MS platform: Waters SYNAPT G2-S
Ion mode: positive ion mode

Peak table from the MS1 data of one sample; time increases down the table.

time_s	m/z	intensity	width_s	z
63	180.102	2.7e3	17	-
63	122.025	2.2e3	28	-
63	124.992	2.1e3	17	-
63	213.124	1.6e3	37	-
63	227.103	1.4e3	17	-
66	300.108	3.0e3	24	-
66	199.022	3.0e3	20	-
66	245.064	2.7e3	24	-
66	367.063	2.6e3	15	-
66	303.071	2.5e3	20	-
66	204.064	2.5e3	24	-
66	274.104	2.2e3	28	-
66	269.160	2.0e3	15	-
66	185.104	1.9e3	20	-
66	240.086	1.9e3	20	-
66	238.093	1.9e3	28	-
66	213.037	1.7e3	15	-
66	197.007	1.7e3	17	-
66	172.097	1.7e3	20	-
66	366.177	1.7e3	24	-
66	143.035	1.6e3	33	-
66	218.047	1.3e3	23	-
66	308.086	1.2e3	15	-
66	154.062	1.2e3	32	-
66	439.076	9.2e2	15	-
66	406.170	6.7e2	24	-
66	176.043	6.2e2	29	-
71	224.067	2.5e3	20	-
71	230.012	2.0e3	13	-
71	288.121	1.8e3	25	1
71	410.049	1.8e3	20	-
71	345.026	1.6e3	20	-
71	274.165	1.6e3	20	-
71	199.082	1.6e3	28	-
71	235.081	1.5e3	28	-
71	245.099	1.4e3	12	-
71	167.032	1.3e3	37	-
71	310.102	1.3e3	15	-
71	130.123	1.1e3	25	-
71	281.075	1.1e3	17	-
71	276.180	1.1e3	28	-
71	263.074	8.9e2	16	-
71	119.017	7.8e2	21	-
71	242.078	6.8e2	15	-
71	215.972	6.6e2	28	-
71	161.980	5.7e2	33	-
74	199.108	2.9e3	32	-
74	223.014	2.0e3	16	-
74	339.094	1.7e3	25	-
74	172.040	1.3e3	28	-
74	311.125	1.1e3	16	-
74	182.045	9.2e2	28	-
74	182.997	9.0e2	20	-
74	309.001	6.4e2	21	-
74	401.069	5.8e2	20	-
79	341.049	2.2e3	21	-
79	181.097	2.2e3	28	-
79	173.044	2.1e3	21	-
79	238.960	1.6e3	13	-
79	187.059	1.3e3	20	-
79	115.966	7.3e2	33	-
79	144.993	5.1e2	23	-
83	185.093	3.0e3	20	-
83	140.082	1.8e3	20	-
83	217.017	1.7e3	21	-
83	175.049	1.7e3	16	-
83	256.025	1.7e3	20	-
83	108.045	1.2e3	48	-
83	114.971	5.3e2	15	-
83	201.023	4.2e2	20	-
87	159.065	2.9e3	15	-
87	145.050	2.9e3	20	-
87	186.056	2.7e3	15	-
87	261.095	2.4e3	44	-
87	251.137	2.3e3	23	-
87	423.089	1.4e3	44	-
87	199.058	1.2e3	33	-
87	167.088	1.2e3	23	-
87	243.073	1.1e3	23	-
87	153.912	6.1e2	20	-
87	126.972	5.9e2	33	-
91	244.062	2.6e3	33	-
91	311.074	2.5e3	29	-
91	279.095	2.2e3	54	-
91	322.039	1.9e3	20	-
91	212.103	1.8e3	16	-
91	190.933	1.4e3	23	-
91	195.913	1.1e3	28	-
91	413.265	9.3e2	40	-
91	306.106	3.9e2	15	-
94	353.083	2.5e3	29	-
94	155.082	2.2e3	15	-
94	137.988	1.8e3	41	-
94	113.964	1.7e3	45	-
94	294.105	1.5e3	20	-
94	140.035	1.1e3	48	-
99	273.060	1.4e3	20	-
103	240.086	2.5e3	24	-
103	124.076	2.5e3	20	-
103	210.076	2.4e3	34	-
103	201.074	2.1e3	28	-
108	226.069	3.1e3	17	-
108	310.128	2.9e3	12	-
108	241.068	2.9e3	12	-
108	204.066	2.7e3	12	-
108	192.066	2.4e3	12	-
108	126.055	2.3e3	25	-
108	191.082	1.3e3	17	-
111	222.075	3.0e3	22	-
111	326.086	2.9e3	17	-
111	151.087	2.9e3	17	-
111	200.071	2.6e3	17	-
111	100.076	2.6e3	13	-
111	122.026	2.6e3	37	-
111	215.140	2.5e3	21	-
111	375.187	2.3e3	22	-
111	240.123	2.2e3	33	-
111	194.118	2.1e3	42	-
111	224.091	2.1e3	24	-
111	241.120	1.9e3	21	-
116	299.110	3.1e3	26	-
116	259.079	2.3e3	21	-
116	160.076	2.2e3	41	-
116	125.060	2.1e3	29	-
116	308.151	2.0e3	50	-
116	176.071	1.9e3	29	-
116	274.091	1.9e3	26	-
116	142.065	1.9e3	21	-
116	315.104	1.9e3	17	-
116	222.113	1.7e3	26	-
116	283.078	1.1e3	21	-
120	243.085	2.9e3	33	-
120	115.054	2.8e3	29	-
120	210.113	2.6e3	43	-
120	361.146	2.5e3	29	-
120	218.081	2.4e3	29	-
120	297.094	2.2e3	26	-
120	417.135	2.2e3	21	-
120	224.095	1.9e3	50	-
120	252.124	1.5e3	33	-
120	168.102	1.5e3	29	-
120	214.108	1.3e3	58	-
123	335.159	3.1e3	41	-
123	227.126	3.0e3	26	-
123	122.061	2.9e3	21	-
123	187.109	2.6e3	51	-
123	181.049	2.5e3	29	-
123	130.087	2.4e3	26	-
123	278.102	2.4e3	29	-
123	227.089	2.3e3	29	-
123	236.128	2.1e3	26	-
123	415.122	2.1e3	45	-
123	304.123	1.8e3	21	-
123	206.081	1.8e3	38	-
128	135.081	2.7e3	29	-
128	443.152	2.5e3	46	-
128	117.071	2.3e3	67	-
128	167.107	2.2e3	70	-
128	369.116	2.1e3	38	-
128	131.086	2.0e3	78	-
128	231.103	2.0e3	46	-
128	145.065	1.5e3	55	-
132	175.112	1.8e3	54	-
132	221.118	1.1e3	24	-
140	199.095	2.7e3	41	-
140	255.103	1.6e3	29	-
145	179.107	2.1e3	25	-
145	295.116	1.3e3	29	-
145	249.147	1.3e3	54	-
145	237.149	1.3e3	74	-
149	174.055	2.5e3	34	-
149	201.164	2.3e3	66	-
149	311.182	2.1e3	20	-
149	245.117	1.3e3	36	-
149	128.063	1.3e3	70	-
152	291.121	3.1e3	16	-
152	161.060	2.8e3	54	-
152	159.118	2.5e3	51	-
152	109.102	1.9e3	37	-
152	189.164	1.8e3	46	-
152	465.173	1.8e3	32	-
152	251.164	1.8e3	46	-
152	415.158	1.6e3	29	-
152	163.112	1.6e3	46	-
157	173.133	2.1e3	24	-
157	331.137	2.1e3	17	-
157	235.095	2.1e3	24	-
157	199.148	1.9e3	41	-
157	471.183	1.9e3	54	-
157	191.144	1.6e3	46	-
157	290.141	1.3e3	25	-
157	209.154	1.3e3	29	-
157	180.102	1.2e3	89	-
161	183.101	2.8e3	70	-
161	161.133	2.2e3	44	-
161	189.128	2.1e3	37	-
161	159.081	1.7e3	25	-
161	217.085	1.4e3	37	-
161	219.138	1.3e3	42	-
161	203.107	1.2e3	20	-
